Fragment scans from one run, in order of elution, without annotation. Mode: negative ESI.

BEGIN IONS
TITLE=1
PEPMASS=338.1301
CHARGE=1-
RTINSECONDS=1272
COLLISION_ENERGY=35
99.880 6
129.172 3
175.153 9
184.170 9
252.109 6
253.981 57
265.986 14
281.064 13
294.053 100
295.229 3
END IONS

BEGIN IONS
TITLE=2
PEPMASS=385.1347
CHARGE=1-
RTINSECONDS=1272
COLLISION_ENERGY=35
225.022 4
299.118 6
339.179 4
340.252 6
341.187 100
END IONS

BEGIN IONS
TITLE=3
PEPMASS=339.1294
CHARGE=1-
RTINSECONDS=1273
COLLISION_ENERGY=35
161.007 7
207.111 100
END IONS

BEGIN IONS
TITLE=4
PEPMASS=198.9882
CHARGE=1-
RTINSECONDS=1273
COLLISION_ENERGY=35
154.926 100
END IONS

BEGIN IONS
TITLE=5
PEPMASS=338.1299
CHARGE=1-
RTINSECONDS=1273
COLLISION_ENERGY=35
119.054 4
174.829 4
194.876 6
229.053 10
237.111 21
254.001 62
276.970 8
278.220 4
293.920 100
310.076 4
END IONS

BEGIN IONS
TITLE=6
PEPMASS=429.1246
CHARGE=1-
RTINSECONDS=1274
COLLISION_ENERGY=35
167.148 20
191.018 29
281.077 18
298.188 19
299.225 100
308.021 15
341.019 40
382.858 76
385.152 92
END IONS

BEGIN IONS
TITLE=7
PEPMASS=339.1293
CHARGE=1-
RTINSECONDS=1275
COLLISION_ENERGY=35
161.022 8
207.071 100
END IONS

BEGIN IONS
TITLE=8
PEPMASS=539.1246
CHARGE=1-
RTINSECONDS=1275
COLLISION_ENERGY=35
154.817 3
198.973 100
200.957 8
289.171 4
333.003 13
351.177 11
379.056 5
383.221 5
410.951 6
439.258 5
469.115 11
479.247 5
495.492 5
523.251 10
END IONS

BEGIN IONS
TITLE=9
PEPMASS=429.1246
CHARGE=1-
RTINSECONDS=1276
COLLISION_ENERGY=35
137.184 34
151.930 68
237.230 11
298.244 100
299.045 12
333.395 8
339.329 20
366.982 9
382.661 15
384.894 12
401.295 29
410.943 28
END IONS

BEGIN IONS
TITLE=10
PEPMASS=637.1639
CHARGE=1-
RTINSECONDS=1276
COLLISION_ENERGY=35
267.780 4
296.890 55
305.887 11
311.281 4
327.390 11
349.091 6
358.921 6
383.204 4
403.062 13
417.275 7
423.146 5
435.877 4
437.169 100
495.316 8
506.846 6
524.514 5
533.260 12
549.167 22
554.882 4
593.139 50
619.427 19
END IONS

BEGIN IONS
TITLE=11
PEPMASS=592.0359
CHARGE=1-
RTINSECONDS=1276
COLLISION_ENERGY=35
254.015 8
284.030 13
313.056 25
320.204 3
326.075 29
334.096 22
342.061 23
392.135 32
416.104 4
458.155 5
460.115 100
461.180 64
502.080 13
504.202 89
548.145 97
573.969 11
END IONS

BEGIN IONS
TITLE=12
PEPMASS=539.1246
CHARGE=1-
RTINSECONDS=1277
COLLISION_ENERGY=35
198.985 100
260.920 8
333.041 4
423.214 3
465.259 3
494.789 4
511.381 7
523.128 5
END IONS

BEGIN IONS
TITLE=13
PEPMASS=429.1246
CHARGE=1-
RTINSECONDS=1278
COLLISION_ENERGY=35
190.955 21
198.911 10
237.085 29
241.145 25
247.171 10
257.205 27
295.166 32
299.077 36
341.314 58
383.300 100
384.279 25
385.244 72
406.769 15
END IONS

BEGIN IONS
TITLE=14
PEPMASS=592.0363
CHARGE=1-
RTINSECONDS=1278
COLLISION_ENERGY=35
253.908 8
268.142 4
283.958 6
292.139 3
313.053 28
326.021 26
334.140 15
341.940 18
362.111 6
392.083 34
460.076 100
461.106 65
502.168 17
504.203 77
548.155 85
574.153 6
END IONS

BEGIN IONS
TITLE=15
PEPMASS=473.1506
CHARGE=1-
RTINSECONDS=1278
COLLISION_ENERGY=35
164.996 5
202.142 4
341.337 40
342.169 100
343.298 49
383.311 35
427.191 13
437.278 3
453.272 20
END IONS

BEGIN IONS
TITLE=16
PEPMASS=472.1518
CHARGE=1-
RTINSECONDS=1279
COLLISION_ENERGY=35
341.192 100
342.272 18
END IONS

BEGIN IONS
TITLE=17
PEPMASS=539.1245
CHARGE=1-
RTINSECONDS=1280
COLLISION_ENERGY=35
154.983 7
199.030 100
351.086 10
496.937 8
503.407 6
END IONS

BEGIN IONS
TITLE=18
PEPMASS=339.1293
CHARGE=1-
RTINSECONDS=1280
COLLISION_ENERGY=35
160.935 8
207.078 100
208.124 21
END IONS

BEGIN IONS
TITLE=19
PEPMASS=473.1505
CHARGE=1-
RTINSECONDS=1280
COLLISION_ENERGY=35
340.289 3
341.245 50
342.157 100
343.310 29
401.359 4
426.740 10
428.482 3
437.476 3
453.331 29
455.051 5
END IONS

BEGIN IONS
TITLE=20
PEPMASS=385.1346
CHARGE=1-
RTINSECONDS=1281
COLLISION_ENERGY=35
299.202 6
339.286 4
341.165 100
END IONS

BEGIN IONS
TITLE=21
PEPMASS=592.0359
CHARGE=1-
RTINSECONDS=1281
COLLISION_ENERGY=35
253.881 6
267.987 3
283.959 4
313.088 26
326.158 28
334.193 19
341.976 18
342.918 3
362.142 4
373.147 4
392.179 24
416.120 3
460.074 100
461.089 54
502.034 20
504.176 71
548.250 91
571.331 3
574.213 6
END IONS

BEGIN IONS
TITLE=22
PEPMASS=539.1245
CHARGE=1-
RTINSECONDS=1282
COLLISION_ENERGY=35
154.934 7
199.069 100
331.039 3
339.180 4
350.969 12
391.216 4
475.363 14
495.401 6
END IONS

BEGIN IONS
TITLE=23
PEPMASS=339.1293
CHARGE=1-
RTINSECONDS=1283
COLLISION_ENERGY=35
161.056 7
207.074 100
208.048 15
END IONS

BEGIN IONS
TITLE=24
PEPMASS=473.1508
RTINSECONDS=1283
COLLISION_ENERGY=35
253.018 5
273.172 12
306.117 4
341.137 24
342.223 72
343.088 88
383.220 100
414.965 6
427.213 33
427.840 4
428.806 9
453.293 66
455.163 33
END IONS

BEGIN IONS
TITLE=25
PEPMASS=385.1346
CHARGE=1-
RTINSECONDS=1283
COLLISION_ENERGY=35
339.190 6
340.188 12
341.150 100
END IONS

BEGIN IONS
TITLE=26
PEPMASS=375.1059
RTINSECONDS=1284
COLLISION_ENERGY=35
270.912 4
287.094 4
339.137 100
357.093 5
END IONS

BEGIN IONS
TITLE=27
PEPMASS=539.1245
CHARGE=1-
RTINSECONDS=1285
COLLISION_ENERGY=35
154.866 12
198.935 100
201.066 7
463.296 4
497.094 4
523.232 14
END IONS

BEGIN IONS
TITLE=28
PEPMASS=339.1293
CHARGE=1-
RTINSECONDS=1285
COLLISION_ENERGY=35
160.969 9
207.067 100
208.115 13
END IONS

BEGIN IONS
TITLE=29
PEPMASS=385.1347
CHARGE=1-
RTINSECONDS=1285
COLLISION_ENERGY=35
339.199 5
340.230 25
341.169 100
END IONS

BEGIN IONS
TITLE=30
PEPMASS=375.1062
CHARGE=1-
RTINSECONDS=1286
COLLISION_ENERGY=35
287.070 4
339.186 100
END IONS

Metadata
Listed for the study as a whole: Petroselinum crispum, blank sample
Instrument: LTQ-FT (Thermo Fisher Scientific)
Sample: cultivar: Paramount; treatment: cultivation shelf grown, 15N labeled; tissue: root; organism: Petroselinum crispum
Dataset: LC-MS analysis of parsley
